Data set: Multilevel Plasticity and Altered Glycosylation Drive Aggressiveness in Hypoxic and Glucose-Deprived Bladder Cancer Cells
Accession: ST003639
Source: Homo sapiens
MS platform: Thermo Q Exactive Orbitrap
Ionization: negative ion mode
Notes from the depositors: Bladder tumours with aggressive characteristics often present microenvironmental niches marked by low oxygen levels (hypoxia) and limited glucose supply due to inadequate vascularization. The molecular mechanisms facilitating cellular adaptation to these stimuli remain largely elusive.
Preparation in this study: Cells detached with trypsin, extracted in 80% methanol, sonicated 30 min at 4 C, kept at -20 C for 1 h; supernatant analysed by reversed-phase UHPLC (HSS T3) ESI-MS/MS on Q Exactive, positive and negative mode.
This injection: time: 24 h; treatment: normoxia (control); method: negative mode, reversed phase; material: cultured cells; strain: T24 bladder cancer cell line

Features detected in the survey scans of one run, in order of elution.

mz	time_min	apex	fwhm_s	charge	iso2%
308.899	1.92	7.2e4	25	-	-
336.881	1.92	5.7e4	8	-	-
291.885	1.94	2.8e5	152	-	-
318.895	1.94	9.1e4	33	-	-
198.936	1.94	7.8e4	37	-	-
247.873	1.94	7.1e4	11	-	-
456.790	1.94	6.9e4	24	-	-
290.862	1.94	6.6e4	22	-	-
784.153	1.96	2.7e5	8	1	-
134.047	1.96	2.7e5	8	-	-
326.906	1.98	1.8e5	7	-	-
178.986	1.98	1.4e5	25	-	-
174.059	1.98	1.3e5	8	-	-
143.034	1.98	5.9e4	10	-	-
134.987	2.00	4.3e5	191	-	-
189.077	2.00	8.4e4	9	-	-
226.862	2.00	8.0e4	107	-	-
187.061	2.00	7.7e4	14	-	-
154.974	2.00	5.9e4	10	-	-
259.131	2.03	4.8e5	7	-	-
106.992	2.03	3.4e5	195	-	-
146.024	2.03	6.0e4	10	-	-
246.966	2.05	1.9e5	67	-	-
218.971	2.05	1.9e5	96	-	-
257.955	2.05	7.6e4	31	-	-
174.964	2.07	6.5e4	18	-	-
211.908	2.09	1.0e5	100	-	-
263.890	2.09	7.7e4	25	-	-
375.845	2.09	6.8e4	13	-	-
307.857	2.11	6.1e5	131	-	-
347.041	2.11	6.4e4	8	-	-
340.120	2.13	3.6e5	4	-	-
178.904	2.13	1.2e5	280	-	-
187.853	2.13	1.1e5	75	-	-
150.976	2.13	6.0e4	30	-	-
254.977	2.13	5.6e4	10	-	-
117.055	2.16	4.5e5	8	-	-
178.970	2.16	1.4e5	22	-	-
121.906	2.16	7.0e4	25	-	-
358.974	2.16	6.7e4	20	-	-
